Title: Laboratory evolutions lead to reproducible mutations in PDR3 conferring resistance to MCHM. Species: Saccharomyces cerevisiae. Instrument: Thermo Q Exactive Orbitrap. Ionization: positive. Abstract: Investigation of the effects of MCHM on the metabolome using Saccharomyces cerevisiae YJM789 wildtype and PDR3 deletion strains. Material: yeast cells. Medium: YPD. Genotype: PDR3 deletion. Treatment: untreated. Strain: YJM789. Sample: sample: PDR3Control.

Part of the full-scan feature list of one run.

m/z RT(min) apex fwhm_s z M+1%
242.150 1.98 5.7e5 4 - -
405.198 1.98 4.9e5 6 - -
331.209 1.98 4.0e5 6 - -
452.212 1.98 3.9e5 5 - -
204.087 1.98 2.0e5 28 - -
113.035 1.98 2.0e5 7 - -
356.076 1.98 1.8e5 10 - -
362.175 1.98 1.6e5 8 - -
599.390 1.98 1.6e5 4 - -
499.251 1.99 2.2e6 4 1 24
471.233 1.99 2.0e6 3 - -
304.162 1.99 1.9e6 3 - -
531.278 1.99 1.6e6 3 - -
527.283 1.99 1.5e6 5 - -
432.209 1.99 9.7e5 5 - -
683.372 1.99 6.7e5 6 - -
199.083 1.99 6.2e5 4 - -
616.294 1.99 5.9e5 3 - -
444.245 1.99 5.5e5 6 - -
547.199 1.99 4.0e5 3 - -
447.209 1.99 3.6e5 3 - -
188.067 1.99 3.1e5 4 - -
371.240 1.99 1.8e5 8 - -
705.354 1.99 1.7e5 4 - -
515.214 2.00 2.1e6 4 - -
296.066 2.00 1.4e6 4 - -
465.207 2.00 1.2e6 3 - -
170.045 2.00 1.2e6 4 - -
238.045 2.00 1.1e6 3 - -
574.130 2.00 8.5e5 3 - -
227.064 2.00 7.9e5 4 - -
259.108 2.00 7.4e5 5 - -
104.107 2.00 6.8e5 10 - -
125.000 2.00 6.7e5 6 - -
198.053 2.00 6.6e5 3 - -
270.106 2.00 6.3e5 3 - -
196.085 2.00 6.1e5 2 - -
177.032 2.00 5.3e5 6 - -
184.074 2.00 4.8e5 6 - -
58.066 2.00 4.1e5 6 - -
82.053 2.00 3.8e5 15 - -
417.180 2.00 3.2e5 4 - -
521.233 2.00 3.0e5 4 - -
64.527 2.00 2.7e5 4 - -
124.040 2.00 2.5e5 22 - -
389.203 2.00 2.4e5 6 - -
361.208 2.00 2.1e5 5 - -
103.070 2.00 1.4e5 30 - -
337.314 2.00 1.3e5 27 - -
347.193 2.02 1.7e6 3 - -
276.156 2.02 1.7e6 4 - -
742.410 2.02 1.7e6 3 - -
445.241 2.02 1.7e6 3 - -
735.331 2.02 1.0e6 6 1 45
501.267 2.02 8.5e5 3 - -
70.066 2.02 6.6e5 14 - -
536.245 2.02 6.2e5 3 - -
206.080 2.02 5.1e5 3 - -
460.240 2.02 3.9e5 6 - -
362.156 2.02 3.8e5 10 - -
515.246 2.02 3.6e5 4 - -
424.102 2.02 2.5e5 5 - -
457.241 2.02 2.3e5 9 - -
97.040 2.02 2.3e5 47 - -
141.066 2.02 2.3e5 3 - -
398.203 2.02 1.6e5 3 - -
267.109 2.03 2.6e6 5 1 11
450.199 2.03 2.0e6 3 - -
400.219 2.03 1.6e6 3 1 13
644.326 2.03 1.4e6 3 - -
198.085 2.03 1.4e6 3 - -
275.135 2.03 1.3e6 4 - -
514.262 2.03 1.1e6 4 1 31
169.097 2.03 9.9e5 3 - -
113.071 2.03 6.1e5 3 - -
582.289 2.03 4.6e5 3 - -
292.150 2.03 1.8e5 6 - -
114.517 2.03 1.7e5 30 - -
360.363 2.03 1.6e5 9 - -
425.215 2.03 1.6e5 22 - -
234.178 2.03 1.3e5 26 - -
68.994 2.03 1.1e5 8 - -
377.149 2.04 1.1e6 3 - -
491.210 2.04 7.8e5 3 - -
570.289 2.04 4.9e5 3 - -
231.098 2.04 4.6e5 4 - -
282.119 2.04 3.6e5 8 - -
329.183 2.04 3.0e5 3 - -
416.215 2.04 2.9e5 9 - -
54.248 2.04 2.4e5 3 - -
667.341 2.04 2.1e5 3 - -
100.076 2.04 2.1e5 5 - -
519.206 2.06 1.6e6 2 - -
328.174 2.06 1.2e6 4 2 26
431.214 2.06 1.1e6 3 - -
223.075 2.06 1.0e6 3 - -
673.352 2.06 1.0e6 3 - -
298.101 2.06 1.0e6 3 - -
402.199 2.06 9.8e5 3 - -
189.087 2.06 8.5e5 4 - -
495.218 2.06 8.4e5 3 - -
677.323 2.06 8.0e5 4 1 32
579.241 2.06 6.5e5 4 - -
510.218 2.06 5.8e5 4 - -
416.178 2.06 5.4e5 3 - -
293.148 2.06 4.9e5 3 - -
466.230 2.06 4.9e5 2 - -
419.178 2.06 3.0e5 5 - -
469.241 2.06 2.4e5 4 - -
122.082 2.06 2.0e5 3 - -
463.204 2.06 1.9e5 6 - -
397.220 2.06 1.3e5 12 - -
519.242 2.07 2.6e6 3 1 22
306.130 2.07 1.4e6 10 1 12
173.056 2.07 8.4e5 4 - -
333.177 2.07 5.0e5 5 - -
545.257 2.07 3.8e5 3 - -
246.109 2.07 3.6e5 3 - -
287.135 2.07 3.0e5 5 - -
127.051 2.07 2.4e5 7 - -
201.087 2.07 1.4e5 3 - -
118.050 2.07 1.0e5 10 - -
318.130 2.08 2.3e6 3 - -
310.114 2.08 2.0e6 5 1 10
234.098 2.08 1.3e6 5 - -
361.172 2.08 1.3e6 6 - -
556.273 2.08 1.1e6 4 1 30
347.157 2.08 8.1e5 6 - -
365.113 2.08 7.4e5 3 - -
294.112 2.08 7.0e5 6 - -
558.289 2.08 4.4e5 6 - -
245.077 2.08 4.0e5 3 - -
343.173 2.08 3.8e5 3 - -
726.379 2.08 3.8e5 2 - -
113.518 2.08 3.3e5 36 - -
348.141 2.08 3.1e5 4 - -
70.066 2.08 2.7e5 5 - -
292.103 2.08 1.7e5 5 - -
143.082 2.08 1.2e5 10 - -
185.984 2.08 9.3e4 10 - -
431.225 2.10 2.2e6 3 - -
359.156 2.10 2.0e6 4 - -
584.305 2.10 2.0e6 4 - -
388.183 2.10 1.9e6 4 - -
501.231 2.10 8.2e5 4 - -
592.784 2.10 6.7e5 4 - -
606.286 2.10 4.9e5 2 - -
450.256 2.10 4.8e5 3 - -
61.049 2.10 1.9e5 22 - -
720.368 2.10 1.7e5 3 - -
128.082 2.10 1.3e5 21 - -
189.980 2.10 1.2e5 17 - -
376.183 2.11 1.7e6 4 - -
447.220 2.11 1.5e6 2 - -
306.094 2.11 9.7e5 5 - -
642.310 2.11 5.7e5 4 1 37
331.162 2.11 5.2e5 11 - -
550.119 2.11 4.6e5 3 - -
260.053 2.11 2.8e5 7 - -
331.190 2.11 2.5e5 37 - -
278.099 2.11 1.6e5 3 - -
295.096 2.11 1.5e5 4 - -
134.081 2.11 1.3e5 22 - -
117.103 2.11 1.0e5 17 - -
267.172 2.12 1.5e6 40 - -
487.252 2.12 1.5e6 4 1 21
506.192 2.12 1.2e6 3 - -
299.172 2.12 9.5e5 4 - -
249.072 2.12 8.3e5 4 - -
496.265 2.12 6.9e5 4 2 51
333.141 2.12 5.3e5 5 - -
305.146 2.12 4.6e5 6 - -
254.114 2.12 4.0e5 4 - -
387.188 2.12 3.0e5 3 - -
359.193 2.12 2.9e5 3 - -
335.074 2.12 2.3e5 3 - -
251.186 2.12 1.4e5 23 - -
180.087 2.14 2.5e6 5 1 6
315.167 2.14 1.7e6 3 - -
145.061 2.14 1.6e6 3 - -
164.075 2.14 1.0e6 3 - -
487.215 2.14 9.8e5 5 1 22
385.170 2.14 8.5e5 4 - -
417.198 2.14 6.2e5 3 - -
404.178 2.14 6.1e5 3 - -
278.135 2.14 5.6e5 5 - -
474.221 2.14 5.5e5 2 - -
217.082 2.14 4.5e5 4 - -
375.152 2.14 4.1e5 3 - -
377.167 2.14 3.9e5 4 - -
334.125 2.14 3.1e5 4 - -
193.089 2.14 3.0e5 3 - -
710.347 2.14 2.9e5 3 - -
221.170 2.14 2.8e5 3 - -
345.141 2.14 2.5e5 6 - -
264.108 2.14 1.9e5 15 - -
367.172 2.14 1.2e5 6 - -
602.279 2.15 2.0e6 5 - -
603.282 2.15 2.0e6 4 1 25
164.092 2.15 1.5e6 4 - -
400.194 2.15 1.4e6 3 - -
705.321 2.15 1.4e6 3 1 34
285.167 2.15 1.1e6 3 - -
734.345 2.15 8.5e5 3 - -
625.263 2.15 7.0e5 4 1 25
302.144 2.15 6.6e5 3 - -
358.172 2.15 6.6e5 4 - -
641.326 2.15 4.8e5 3 - -
356.685 2.15 4.2e5 2 - -
129.055 2.15 3.2e5 4 - -
360.188 2.15 2.7e5 9 - -
612.075 2.15 1.5e5 6 - -
343.234 2.15 1.4e5 3 - -
389.167 2.15 1.3e5 7 - -
579.245 2.16 1.8e6 3 - -
422.250 2.16 8.2e5 3 - -
315.077 2.16 7.8e5 4 - -
211.629 2.16 7.4e5 3 - -
524.776 2.16 6.0e5 5 2 50
350.156 2.16 2.5e5 4 - -
476.199 2.16 2.4e5 6 - -
559.236 2.16 2.2e5 3 - -
629.147 2.16 1.9e5 3 - -
281.161 2.16 1.8e5 3 - -
141.091 2.16 1.0e5 18 - -
72.045 2.16 9.1e4 8 - -
613.295 2.18 2.1e6 4 1 33
266.124 2.18 1.9e6 3 - -
220.082 2.18 1.7e6 6 - -
600.781 2.18 1.5e6 3 2 63
414.199 2.18 1.5e6 5 - -
238.092 2.18 1.4e6 6 1 10
187.072 2.18 1.1e6 4 - -
511.252 2.18 1.0e6 4 1 26
268.103 2.18 6.9e5 8 - -
319.125 2.18 6.2e5 6 - -
226.080 2.18 5.0e5 2 - -
344.156 2.18 4.6e5 6 - -
436.241 2.18 4.4e5 2 - -
70.066 2.18 2.7e5 10 - -
403.084 2.18 2.6e5 4 - -
250.093 2.18 2.1e5 7 - -
557.257 2.18 1.9e5 3 - -
256.091 2.18 1.2e5 7 - -
117.074 2.18 9.0e4 6 - -
248.088 2.19 2.6e6 6 - -
372.188 2.19 1.8e6 3 1 14
257.161 2.19 1.2e6 3 - -
626.315 2.19 8.4e5 3 - -
353.157 2.19 5.6e5 3 - -
313.661 2.19 4.8e5 4 - -
507.219 2.19 4.7e5 6 - -
744.354 2.19 4.3e5 4 - -
377.131 2.19 4.2e5 6 - -
295.114 2.19 3.5e5 10 - -
395.168 2.19 3.2e5 4 - -
100.076 2.19 9.4e4 15 - -
526.263 2.20 2.5e6 3 1 28
629.290 2.20 2.2e6 3 1 31
140.011 2.20 1.8e6 53 - -
315.148 2.20 1.4e6 3 - -
429.210 2.20 1.3e6 3 - -
391.146 2.20 1.1e6 4 - -
319.162 2.20 1.0e6 3 - -
588.263 2.20 7.4e5 4 1 27
226.119 2.20 7.3e5 4 - -
427.723 2.20 6.3e5 3 - -
650.279 2.20 6.0e5 3 - -
233.107 2.20 3.3e5 3 - -
432.209 2.20 3.2e5 6 - -
364.136 2.20 2.5e5 3 - -
471.220 2.20 2.0e5 4 - -
489.231 2.20 1.6e5 3 - -
308.109 2.20 1.2e5 3 - -
350.120 2.20 1.1e5 4 - -
173.056 2.22 2.2e6 3 - -
299.082 2.22 2.0e6 4 2 22
535.237 2.22 1.2e6 3 - -
613.152 2.22 6.2e5 3 - -
264.119 2.22 6.1e5 5 - -
729.341 2.22 4.8e5 4 1 41
152.057 2.22 4.6e5 5 - -
374.167 2.22 3.7e5 3 - -
487.235 2.22 3.0e5 3 - -
274.140 2.22 2.8e5 2 - -
119.523 2.22 2.8e5 30 - -
639.310 2.22 2.6e5 3 - -
435.173 2.22 2.5e5 3 - -
736.363 2.22 2.1e5 3 - -
364.065 2.22 1.5e5 18 - -
189.087 2.23 2.0e6 4 - -
504.262 2.23 1.5e6 4 2 51
519.205 2.23 1.4e6 4 1 17
332.157 2.23 1.3e6 3 - -
378.182 2.23 1.2e6 3 2 39
473.236 2.23 1.0e6 3 - -
336.140 2.23 8.7e5 3 - -
713.347 2.23 7.8e5 3 - -
456.209 2.23 6.9e5 3 - -
339.128 2.23 5.3e5 3 - -
501.230 2.23 4.9e5 3 - -
485.359 2.23 2.0e5 5 - -
515.252 2.23 2.0e5 3 - -
175.072 2.23 1.4e5 5 - -
138.092 2.23 1.1e5 10 - -
151.097 2.23 1.0e5 14 - -
258.156 2.24 2.1e6 6 1 10
578.261 2.24 2.0e6 3 1 25
542.258 2.24 1.9e6 4 1 19
305.146 2.24 8.8e5 3 - -
594.289 2.24 6.5e5 4 - -
697.315 2.24 5.5e5 3 - -
618.274 2.24 5.4e5 3 - -
245.161 2.24 5.3e5 4 - -
272.124 2.24 4.6e5 3 - -
296.098 2.24 3.0e5 13 - -
612.300 2.24 2.6e5 4 - -
454.278 2.24 2.5e5 5 - -
349.161 2.24 1.9e5 3 - -
227.643 2.24 1.7e5 5 - -
558.253 2.26 2.6e6 4 1 24
388.183 2.26 2.0e6 3 1 14
367.136 2.26 1.6e6 4 - -
278.099 2.26 1.3e6 3 - -
492.194 2.26 1.0e6 3 - -
608.778 2.26 7.6e5 3 - -
345.221 2.26 6.3e5 3 2 38
503.210 2.26 5.9e5 4 - -
331.161 2.26 5.6e5 3 - -
348.071 2.26 5.6e5 23 - -
260.124 2.26 4.2e5 2 - -
335.064 2.26 3.7e5 10 - -
309.130 2.26 3.1e5 4 - -
129.582 2.26 2.7e5 4 - -
490.215 2.26 2.7e5 3 - -
410.165 2.26 1.9e5 3 - -
243.102 2.26 1.5e5 30 - -
261.120 2.27 2.2e6 3 1 10
402.199 2.27 2.0e6 3 - -
532.773 2.27 1.4e6 4 2 57
83.059 2.27 8.4e5 15 - -
486.727 2.27 6.0e5 3 - -
600.262 2.27 5.3e5 3 - -
458.188 2.27 5.1e5 4 - -
459.220 2.27 4.7e5 3 - -
349.136 2.27 4.3e5 6 - -
415.194 2.27 4.0e5 4 - -
559.286 2.27 3.7e5 3 2 60
434.152 2.27 3.5e5 6 - -
407.701 2.27 2.8e5 3 - -
322.125 2.27 1.6e5 3 - -
234.947 2.27 1.5e5 22 - -
635.281 2.27 1.2e5 3 - -
669.321 2.28 1.3e6 3 1 33
521.221 2.28 1.2e6 3 - -
445.204 2.28 1.0e6 3 - -
599.279 2.28 9.8e5 3 - -
329.193 2.28 6.7e5 4 - -
259.129 2.28 6.0e5 4 - -
277.140 2.28 5.9e5 7 - -
523.215 2.28 4.3e5 3 - -
691.303 2.28 3.7e5 3 - -
671.300 2.28 3.5e5 4 - -
61.039 2.28 2.6e5 7 - -
596.229 2.28 2.4e5 6 - -
403.232 2.28 8.6e4 5 - -
360.363 2.28 8.2e4 5 - -
220.093 2.30 2.2e6 4 - -
303.130 2.30 1.2e6 3 - -
575.286 2.30 1.1e6 3 - -
502.245 2.30 8.5e5 6 1 25
454.728 2.30 7.9e5 3 2 46
515.222 2.30 7.3e5 4 - -
335.156 2.30 4.0e5 4 - -
530.257 2.30 3.9e5 3 - -
291.130 2.30 3.8e5 10 - -
586.280 2.30 3.6e5 5 - -
572.266 2.30 2.8e5 4 - -
418.194 2.30 2.7e5 4 - -
529.226 2.30 2.3e5 3 - -
338.058 2.30 1.8e5 10 - -
330.060 2.30 1.1e5 4 - -
63.805 2.30 1.1e5 5 - -
183.989 2.30 1.0e5 17 - -
568.273 2.31 2.3e6 4 1 30
295.074 2.31 2.1e6 4 2 22
247.104 2.31 9.3e5 3 - -
305.109 2.31 8.0e5 4 - -
517.226 2.31 6.0e5 7 1 23
731.853 2.31 6.0e5 3 2 89
589.141 2.31 5.6e5 3 - -
251.626 2.31 5.3e5 5 - -
740.366 2.31 3.9e5 3 - -
655.305 2.31 3.0e5 3 - -
604.258 2.31 2.7e5 4 - -
587.250 2.31 1.7e5 4 - -
454.155 2.31 1.5e5 3 - -
240.171 2.31 1.4e5 4 - -
206.056 2.31 1.3e5 9 - -
83.039 2.31 9.7e4 7 - -
